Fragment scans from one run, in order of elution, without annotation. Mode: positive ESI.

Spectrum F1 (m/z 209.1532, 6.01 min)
209.1556	100
193.1221	25
167.1071	13
194.1251	11
195.1294	9
179.1061	8
184.9876	7
121.0984	7
188.1114	6
141.0307	6
158.1093	6
165.0619	6
121.0641	6
137.0576	6

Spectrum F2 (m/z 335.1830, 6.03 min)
335.1818	100
157.0203	26
333.2094	22
287.1302	19
245.1051	15
280.0061	15
299.2368	14
210.0210	12
247.0236	12
97.0628	11
181.0876	11
103.0511	11
119.0607	11
229.0750	11

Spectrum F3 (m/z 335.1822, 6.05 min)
335.1820	100
315.1964	24
333.2050	22
333.1846	17
255.9026	13
279.0948	13
277.1741	12
199.9072	12
173.1086	11
189.0506	11
311.0653	11
210.0416	10
261.1510	10
215.0615	10

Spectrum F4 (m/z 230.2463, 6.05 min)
230.2495	100
129.0019	12
190.0175	10
209.0191	10
200.8075	10
180.0217	9
213.1916	9
212.0543	8
116.9867	8
97.0642	8
122.1005	8
125.9904	8
188.1257	8
167.9577	8

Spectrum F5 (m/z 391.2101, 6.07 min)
391.2126	100
267.9356	10
361.8769	9
325.1716	8
389.2316	8
374.1685	7
198.0793	7
187.1135	7
357.0679	7
150.0615	7
166.1301	7
389.1916	6
209.1941	6
384.9388	6

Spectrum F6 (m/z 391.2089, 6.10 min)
391.2081	100
333.2102	9
193.1612	8
122.9536	8
177.0976	8
257.0667	8
281.8284	8
351.1516	7
346.1503	7
335.0447	7
365.1793	7
367.4200	7
129.0712	6
312.9483	6

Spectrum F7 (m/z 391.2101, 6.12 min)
391.2058	100
375.2375	19
389.2336	18
165.0515	14
215.0996	14
126.9712	13
277.0977	13
279.0362	13
77.0082	12
203.1041	12
369.1623	12
121.1247	11
321.0295	11
81.0729	11

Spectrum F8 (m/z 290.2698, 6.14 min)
290.2716	100
242.2452	18
288.2515	12
190.1205	8
282.1672	8
180.0205	7
125.1234	6
288.2866	6
207.0525	6
80.9869	5
176.0022	5
101.0579	5
211.9625	5
221.0965	5

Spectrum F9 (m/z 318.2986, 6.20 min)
318.3031	100
256.2637	29
182.0927	22
146.0667	20
221.0920	20
199.0805	19
110.1026	18
123.0795	17
182.0160	17
151.0896	16
228.2419	16
137.0588	16
239.0746	15
154.9398	15

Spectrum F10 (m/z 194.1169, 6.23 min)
194.1204	100
170.9696	19
135.0440	18
145.0357	17
179.0030	16
145.9494	16
113.9694	13
136.0854	13
188.0985	13
112.9930	13
168.0431	13
184.0929	13
133.0098	12
133.0910	12

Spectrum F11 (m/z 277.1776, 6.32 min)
277.1776	100
203.0948	18
180.0194	14
184.0842	11
218.9062	10
219.1393	10
243.8824	10
196.9346	9
149.0207	9
218.1309	9
253.1017	9
252.0626	8
156.9707	8
215.0246	8

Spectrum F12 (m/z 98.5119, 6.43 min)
87.0038	100
96.0090	95
88.0216	31
77.9977	10
90.9460	9
80.9385	8

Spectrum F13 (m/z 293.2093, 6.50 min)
293.2101	100
101.0583	13
277.2226	13
218.1608	12
124.0749	12
174.8966	12
207.0581	12
119.0857	12
91.0565	11
190.9114	11
234.0333	11
177.0493	10
259.1274	10
161.0774	10

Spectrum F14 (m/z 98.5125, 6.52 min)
96.0095	100
87.0047	81
88.0036	22
89.9626	14
94.0273	5

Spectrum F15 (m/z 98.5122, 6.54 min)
96.0092	100
87.0052	74
88.0222	35
86.0064	10
95.0308	9
97.0094	6
77.9973	4

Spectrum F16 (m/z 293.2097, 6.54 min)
293.2098	100
97.0639	25
111.0399	20
179.1082	19
123.0427	17
194.9871	17
239.0788	16
283.0785	15
187.9122	13
189.0458	13
247.9981	13
139.0095	12
251.1287	12
286.9398	12

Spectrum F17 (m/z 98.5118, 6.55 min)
96.0089	100
87.0041	71
88.0216	27
88.0050	5
85.0227	4

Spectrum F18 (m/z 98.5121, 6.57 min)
87.0047	100
96.0094	63
88.0230	15
88.0083	6
96.9119	6
89.9427	4
90.9354	3

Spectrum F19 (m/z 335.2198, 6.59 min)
335.2237	100
333.2093	59
205.0321	22
182.0705	21
236.9776	21
247.0934	21
255.0632	18
159.0047	18
249.0963	18
294.0734	17
95.0148	17
102.9717	17
253.1921	16
259.1200	16

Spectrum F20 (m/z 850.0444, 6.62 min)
807.9955	100
133.0847	53
155.0989	34
809.0058	34
146.0897	33
850.0492	32
89.0627	30
265.1491	24
522.0237	20
595.3276	20
488.5662	18
846.3613	18
80.0553	17
207.7856	17

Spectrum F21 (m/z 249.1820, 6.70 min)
249.1842	100
228.0606	17
209.1193	16
226.0869	14
218.1127	12
139.0071	12
157.0406	11
237.0884	11
247.1162	10
239.1272	10
148.0883	9
211.1090	9
205.0952	8
244.9700	8

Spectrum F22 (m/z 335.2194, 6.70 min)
335.2213	100
191.1092	16
227.0742	16
316.8916	15
102.0897	14
263.9942	14
167.9954	13
237.1333	13
245.1477	12
247.1164	12
137.0993	11
127.9988	10
143.0953	10
327.0403	10

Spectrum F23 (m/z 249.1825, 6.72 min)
249.1844	100
235.0340	20
129.0647	17
102.9705	16
228.9110	15
151.1504	14
206.0033	14
165.9766	14
183.9220	14
191.9291	12
170.9679	12
81.0692	11
154.1406	11
203.9658	11

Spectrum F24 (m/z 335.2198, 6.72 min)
335.2220	100
333.2057	24
319.2257	16
276.9816	13
236.8804	12
311.0956	12
146.9579	12
207.0957	11
125.0191	10
143.0908	10
290.8924	10
227.1757	9
123.0427	9
193.0440	9

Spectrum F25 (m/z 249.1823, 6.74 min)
249.1837	100
191.0485	11
123.0790	10
153.0588	8
162.0815	8
177.0376	8
157.0155	8
167.0185	8
203.0648	7
237.1462	7
163.0266	7
188.8970	6
131.0500	6
97.0650	6

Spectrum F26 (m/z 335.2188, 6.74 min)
335.2215	100
333.1994	22
274.0068	13
204.1072	12
298.0364	12
257.1411	10
86.0677	9
168.9727	9
145.0194	9
266.1003	9
308.7123	8
193.0048	8
186.1167	8
277.1428	8

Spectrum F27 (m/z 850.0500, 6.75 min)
807.9995	100
168.1068	37
229.9182	24
809.0031	22
227.9289	21
453.2047	21
146.0993	20
682.3986	20
537.2304	18
177.0909	17
256.1740	17
242.0890	16
84.9604	16
262.9774	16

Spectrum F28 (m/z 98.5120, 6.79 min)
96.0100	100
87.0048	51
88.0229	14
85.0250	11
77.9974	8
95.0094	7
87.0279	7
80.9755	3
76.0161	3

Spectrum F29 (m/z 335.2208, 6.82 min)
333.2073	100
335.2239	66
295.1445	52
333.1721	45
206.0115	36
201.0507	32
147.1209	31
181.1314	31
215.0721	28
259.0760	26
315.1514	25
331.1098	24
122.0716	23
172.0571	23

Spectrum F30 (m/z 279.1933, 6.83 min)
279.1908	100
95.0831	19
151.0297	17
194.0939	17
219.0407	17
233.0717	16
173.0962	15
227.0022	15
83.0846	13
149.0212	13
109.0854	12
201.0494	12
157.0187	12
81.0713	11

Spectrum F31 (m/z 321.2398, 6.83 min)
321.2420	100
127.1171	25
319.2284	24
200.9145	22
165.1656	21
251.1275	20
267.0000	19
212.9440	19
223.1354	18
100.1123	18
192.9722	18
257.1568	18
85.0656	17
221.1910	17

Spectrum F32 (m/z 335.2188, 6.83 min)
335.2202	100
333.1831	17
326.1207	16
119.0894	14
327.1925	14
154.9622	13
121.0999	13
181.0821	12
261.0703	11
231.0170	11
173.0830	10
139.0070	10
151.0309	10
99.0429	10

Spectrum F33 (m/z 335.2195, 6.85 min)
335.2206	100
333.1611	21
120.0768	18
191.0111	17
275.1712	17
327.0302	17
271.9417	16
165.0544	16
103.0365	16
301.2216	15
313.1278	15
95.0539	14
123.1154	14
160.0121	14

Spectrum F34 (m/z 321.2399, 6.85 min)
321.2425	100
319.2249	37
219.0579	21
239.1037	15
249.0580	14
301.1868	13
105.0293	12
207.0631	12
263.0912	12
113.0059	12
149.0112	12
199.1392	11
149.0961	11
125.0764	11

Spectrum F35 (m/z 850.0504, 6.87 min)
807.9988	100
799.1656	17
133.0852	17
141.1040	15
432.2139	15
847.3718	14
369.1636	13
454.7571	13
283.9446	12
329.6787	12
412.9241	12
387.0279	12
175.9745	11
675.9689	11

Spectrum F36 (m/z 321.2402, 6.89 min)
321.2420	100
81.0713	39
319.1979	20
184.0747	19
198.8591	17
263.7180	16
185.0830	16
205.0100	16
267.0805	16
315.7816	16
125.0948	15
213.0517	15
160.0180	15
281.9781	15

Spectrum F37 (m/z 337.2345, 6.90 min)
337.2349	100
335.2201	44
273.0327	19
201.0415	18
277.0578	18
149.1005	17
189.0499	17
217.0885	17
170.0689	17
175.0350	17
139.0089	16
123.0416	16
153.0533	16
195.0963	16

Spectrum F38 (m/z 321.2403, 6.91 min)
321.2394	100
219.1816	11
157.0240	9
91.0518	9
319.1788	8
147.0424	8
179.1069	8
237.9846	8
239.0400	8
319.2092	8
265.1392	8
82.0271	7
167.0179	7
303.2272	7

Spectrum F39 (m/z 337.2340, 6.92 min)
337.2354	100
335.2203	16
319.2344	12
233.0422	10
317.1586	10
147.0235	10
280.0884	10
168.9006	10
228.0589	9
243.2131	9
219.0584	8
221.1093	8
276.9518	8
117.0065	8

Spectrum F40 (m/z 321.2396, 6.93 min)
321.2398	100
310.9914	17
161.0520	16
319.1363	16
121.1029	15
277.2238	15
293.0162	14
179.0421	14
247.0510	13
85.1029	13
159.1164	11
184.1152	11
84.9329	11
85.0328	11

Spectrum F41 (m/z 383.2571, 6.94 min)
383.2615	100
170.0744	20
303.1913	20
343.9690	17
340.1183	16
308.8467	16
223.1280	15
137.0538	14
143.0130	14
99.0457	14
262.0236	13
115.1147	13
139.0053	13
153.0928	13

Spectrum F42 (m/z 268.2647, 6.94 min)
268.2646	100
251.2007	29
209.1289	23
123.1196	21
124.0346	20
246.9793	20
223.9543	19
121.1037	18
217.0208	18
124.9720	18
127.1163	18
209.9420	18
139.9854	17
151.1104	17

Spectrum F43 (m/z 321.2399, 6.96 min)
321.2396	100
170.0524	15
236.9922	13
303.2475	13
226.1214	10
255.1706	10
307.1484	10
117.0598	9
212.9465	9
275.1295	9
319.1693	8
261.0336	8
282.0521	8
191.9052	8

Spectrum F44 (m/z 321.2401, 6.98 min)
321.2412	100
319.2276	22
280.0590	14
212.0898	13
228.0159	13
312.1405	13
227.9218	11
167.0826	11
257.1360	11
267.0736	10
301.1029	9
115.0074	9
226.8754	8
285.0955	8

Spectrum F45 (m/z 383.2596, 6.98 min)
381.2579	100
167.0383	41
272.8697	40
312.1395	40
120.9910	35
241.0668	35
220.9710	34
297.1183	34
177.1277	34
247.0431	34
272.9982	34
252.1649	33
365.3046	33
125.1336	32

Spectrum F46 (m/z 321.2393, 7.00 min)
321.2373	100
319.2195	37
147.1182	19
120.9912	17
245.0665	16
261.1801	14
275.1690	14
141.0195	13
193.0129	13
277.1056	13
205.9586	13
151.9807	12
228.2321	12
303.0128	12

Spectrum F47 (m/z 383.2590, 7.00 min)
383.2585	100
381.2537	22
121.0641	15
161.1286	13
225.9623	13
305.0622	12
338.6997	12
231.1071	11
309.1685	11
243.1634	10
207.0597	10
182.9126	10
326.3766	10
362.0240	10

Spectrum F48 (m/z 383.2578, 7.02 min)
383.2604	100
381.3272	14
265.2808	12
381.2538	12
344.0533	11
359.2199	11
155.0877	10
179.0694	10
196.1092	10
109.1025	10
113.0933	9
139.0777	9
185.0464	9
209.0859	9

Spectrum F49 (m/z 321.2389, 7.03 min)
321.2400	100
248.0873	14
317.8949	11
107.0483	11
269.0182	10
128.0587	9
300.1457	9
115.0655	9
224.9378	9
231.0919	8
301.3030	8
165.0787	8
261.0634	7
185.9458	7

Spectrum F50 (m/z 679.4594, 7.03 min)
679.4595	100
89.0614	15
515.5220	10
197.1343	9
307.9728	8
497.8320	8
609.9556	8
146.0964	8
81.0713	8
677.3624	8
177.1116	7
281.1629	7
531.0172	7
619.0298	7

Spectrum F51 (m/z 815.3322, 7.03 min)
184.0737	100
281.0985	93
815.3317	68
539.2093	39
302.3065	32
453.1678	32
596.3414	30
267.1179	27
625.2515	26
169.0609	23
193.0193	22
650.0943	22
80.0589	21
367.1365	21

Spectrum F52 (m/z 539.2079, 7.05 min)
539.2112	100
281.1042	24
537.3435	20
367.1407	15
371.2219	14
195.0639	13
453.1875	13
490.0316	12
222.1314	9
498.4948	9
477.2708	9
468.2282	8
457.2373	8
475.1860	8

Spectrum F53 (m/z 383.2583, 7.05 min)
383.2592	100
381.2333	40
360.0464	14
161.1372	14
349.4305	14
123.0401	13
126.0555	11
345.0916	11
278.9560	11
163.1447	10
269.2159	10
126.0972	10
223.1702	10
177.1731	10

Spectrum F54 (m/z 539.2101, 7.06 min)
539.2062	100
537.3405	30
507.4978	17
281.0977	12
367.1334	7
498.4897	6
165.1714	6
187.0010	5
489.2004	5
171.1031	5
217.1298	5
393.0151	5
497.8911	5
251.1268	5

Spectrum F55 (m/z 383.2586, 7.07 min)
383.2594	100
121.0608	18
209.1246	10
177.1025	9
151.0691	9
341.2204	9
319.2326	9
359.7297	8
146.0457	8
381.2484	8
157.0173	8
341.1262	7
137.0571	7
155.1032	7

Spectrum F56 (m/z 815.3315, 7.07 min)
184.0738	100
815.3311	48
454.1754	17
729.9843	16
813.6755	16
791.9826	14
124.9998	14
209.1180	14
212.1793	14
115.0732	13
431.2942	13
715.2964	13
281.1028	13
136.0434	12

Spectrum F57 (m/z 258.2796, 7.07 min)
258.2792	100
225.1174	14
218.0504	8
155.1061	8
100.0765	7
225.0713	7
239.1929	7
220.9649	7
221.1900	6
193.9944	6
84.9584	6
95.0835	6
235.0856	6
239.1534	6

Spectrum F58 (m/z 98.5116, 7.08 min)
87.0049	100
96.0085	51
79.0190	22
90.0102	18
80.9745	14
95.9937	14

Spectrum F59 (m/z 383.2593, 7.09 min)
383.2587	100
137.0586	13
200.1642	10
315.1310	10
325.1791	9
177.0838	8
203.0940	8
259.1437	8
381.3290	8
229.0698	8
210.9826	8
227.1717	8
82.0027	8
367.2513	8

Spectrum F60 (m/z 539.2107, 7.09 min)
539.2092	100
281.0960	23
367.1352	18
537.3335	15
507.4955	12
508.4996	10
525.4105	10
496.0454	9
462.0794	8
135.1077	7
246.1236	7
499.2225	7
477.1658	7
508.0179	7

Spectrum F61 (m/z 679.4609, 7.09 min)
679.4575	100
321.2397	12
146.0957	9
383.2515	8
117.0909	8
295.9650	8
204.0707	7
291.1229	7
263.1362	7
539.0767	7
300.1494	6
553.3110	6
124.0800	6
482.9756	6

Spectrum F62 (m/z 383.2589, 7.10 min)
383.2623	100
381.3449	8
331.2462	7
359.2297	6
93.0732	6
254.1587	5
207.0397	5
113.0579	5
95.0845	4
182.9983	4
366.3208	4
333.2514	4
338.3033	4
135.1175	4

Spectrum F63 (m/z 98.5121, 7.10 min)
96.0095	100
87.0055	45
77.9986	6
86.0070	4

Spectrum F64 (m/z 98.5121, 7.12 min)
87.0041	100
96.0055	25
88.0220	13
77.9987	10
96.1031	8

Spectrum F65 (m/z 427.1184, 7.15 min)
427.1208	100
121.0292	32
333.0724	17
409.1013	14
168.0566	6
165.0511	5
203.0871	5
425.2979	5
410.1061	4
305.0911	4
397.2539	4
89.0621	3
169.0614	3
122.0348	3

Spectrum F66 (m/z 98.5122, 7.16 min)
87.0039	100
97.0090	19
96.0079	15
95.0118	11
78.0003	9
80.9934	7
96.0907	4

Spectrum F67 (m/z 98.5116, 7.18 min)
96.0097	100
87.0037	86
77.9995	30
82.9915	14
95.0115	9
88.0218	8

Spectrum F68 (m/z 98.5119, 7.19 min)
87.0039	100
96.0095	69
94.0251	12
88.0062	12
79.0186	8
82.9983	6
97.0080	6
88.0227	5
77.9987	5
85.0251	5
77.0074	3

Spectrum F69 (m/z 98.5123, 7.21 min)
87.0036	100
96.0097	81
88.0244	14
76.0165	9
81.0329	7

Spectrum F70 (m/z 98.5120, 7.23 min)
96.0082	100
87.0044	62
79.0229	6
80.9727	6
86.0053	6
88.0241	6
88.0030	6
97.0090	4

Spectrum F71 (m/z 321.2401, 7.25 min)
321.2411	100
319.2271	14
202.9033	3
268.2653	3
164.0642	3
298.0412	3
162.0576	3
263.1031	3
133.9139	3
306.2886	3
202.1127	3
138.0366	2
232.0990	2
206.9797	2

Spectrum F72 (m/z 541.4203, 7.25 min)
541.4192	100
199.1897	25
198.1842	25
538.3511	19
307.2385	17
498.4871	17
508.0145	16
133.0840	16
198.0864	16
378.3462	15
308.2310	15
177.1128	13
425.3029	13
247.0249	12

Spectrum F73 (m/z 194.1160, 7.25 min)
194.1191	100
135.0422	33
153.0191	19
167.0713	19
184.9615	17
191.0742	17
117.0629	16
158.0543	15
114.9721	14
181.9064	12
133.0903	11
191.1475	10
185.1021	10
166.9659	9

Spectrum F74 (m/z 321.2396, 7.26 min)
321.2402	100
319.2268	11
261.1739	3
201.0480	3
178.1137	3
319.1713	3
272.0597	3
305.2606	3
81.0665	3
223.0528	2
304.0943	2
243.1255	2
282.0838	2
285.1048	2

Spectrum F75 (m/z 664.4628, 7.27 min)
664.4573	100
647.4425	51
133.0846	39
89.0575	25
309.1645	22
553.0041	22
184.0738	21
412.6685	21
423.2881	21
457.9987	19
241.1477	19
314.9546	19
593.2267	18
205.1352	17

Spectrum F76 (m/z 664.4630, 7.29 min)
177.1151	100
89.0614	56
133.0857	55
647.4368	48
403.1947	47
207.7943	45
188.1058	43
251.8085	39
444.1061	39
207.1016	37
330.9807	34
559.3571	34
648.4417	34
81.0712	34

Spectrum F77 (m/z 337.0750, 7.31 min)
335.2190	100
337.0755	94
171.1371	28
172.1412	19
111.1180	18
321.2462	18
186.9235	17
109.0314	17
276.8860	15
97.0641	15
123.0766	15
185.0600	15
167.0382	15
261.1885	15

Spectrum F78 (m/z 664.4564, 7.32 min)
664.4539	100
133.0859	88
89.0586	85
190.1202	70
184.0750	68
661.3629	51
363.2623	49
95.0833	44
647.4461	43
103.0701	41
157.0927	40
103.0434	38
128.1140	38
87.0455	36

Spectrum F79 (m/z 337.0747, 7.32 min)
337.0721	100
121.1002	16
151.1142	12
335.2106	12
298.8806	12
154.0291	11
311.8945	10
135.0816	9
149.1279	9
171.1351	9
123.0780	9
221.1152	9
240.2424	9
303.2267	9

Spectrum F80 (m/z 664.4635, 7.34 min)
664.4597	100
133.0856	67
123.0816	49
80.0546	48
149.1424	45
131.0692	44
193.1141	43
662.4484	42
329.9512	41
648.4404	41
89.0603	40
105.0344	40
580.6442	39
647.4461	36

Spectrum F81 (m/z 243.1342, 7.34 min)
243.1342	100
194.0502	16
135.0850	15
136.0469	14
158.0895	12
160.0611	12
98.1073	11
113.0266	11
183.0323	11
132.8889	10
133.1017	10
193.0421	10
157.9497	10
173.0050	9

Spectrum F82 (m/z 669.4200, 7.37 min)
669.4291	100
135.0804	27
157.0855	24
89.0626	22
108.0771	21
133.0891	21
397.2291	20
102.0674	20
177.1121	20
327.0952	19
600.3116	19
229.1362	18
86.0414	17
181.0845	17

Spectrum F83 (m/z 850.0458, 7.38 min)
807.9927	100
808.9985	51
675.9779	38
563.9730	25
184.0754	24
631.8110	24
332.0470	21
395.4339	19
847.5139	18
89.0596	17
324.1202	17
850.0557	17
215.1226	17
273.1133	17

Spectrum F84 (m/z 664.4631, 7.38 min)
664.4665	100
647.4414	48
184.0782	37
233.1892	33
321.2351	31
237.1510	25
124.0773	23
275.0103	22
361.6841	22
278.2159	21
485.1300	21
183.0925	20
140.0719	19
329.2022	19

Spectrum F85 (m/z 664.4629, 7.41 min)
124.0825	100
133.0866	100
158.0880	45
239.0618	40
163.0420	37
603.2721	37
102.0688	36
200.0346	36
315.2070	36
243.1207	35
321.2400	35
479.2216	34
80.0543	32
177.1123	32

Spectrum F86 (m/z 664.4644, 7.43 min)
664.4655	100
133.0847	71
184.0727	67
468.4451	35
647.4430	34
576.5839	32
253.1402	31
161.0056	29
648.4364	29
247.2105	28
254.1311	27
321.2434	27
303.1576	26
417.2669	26

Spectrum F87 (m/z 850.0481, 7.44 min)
807.9980	100
809.0033	46
759.1573	23
823.7513	23
589.1436	22
350.7226	20
846.5532	20
280.0096	19
281.0167	18
99.0350	18
710.2184	18
215.9968	17
409.3269	17
154.0948	17

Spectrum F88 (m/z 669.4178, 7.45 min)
669.4246	100
89.0601	13
488.1510	10
665.4568	9
224.9600	8
108.0329	8
124.0770	8
191.7814	8
495.0367	8
467.0541	8
525.2878	7
205.0191	7
230.9998	7
149.0228	7

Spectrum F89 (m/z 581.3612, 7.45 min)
581.3676	100
253.0729	12
116.0685	11
404.8017	11
339.2437	10
283.1649	9
171.0606	9
211.1072	9
152.8874	9
186.0814	9
295.1646	9
510.2590	9
101.0610	9
164.0620	9

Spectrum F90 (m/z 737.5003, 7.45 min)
737.5018	100
451.7802	10
350.7138	10
237.0727	8
325.2069	8
411.2205	8
420.0340	7
197.0347	7
698.8179	7
735.4318	7
720.3799	7
417.0042	7
375.2069	7
431.1973	7

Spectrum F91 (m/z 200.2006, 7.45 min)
200.2016	100
128.9505	12
149.9812	11
123.1178	10
179.0750	9
173.0154	8
136.9513	8
159.9703	8
101.9636	7
124.9886	7
139.0727	7
155.1440	7
130.9804	7
128.0559	6

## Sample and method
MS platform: maXis 4G
Run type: blank
Project: Nobel twin study blood plasma
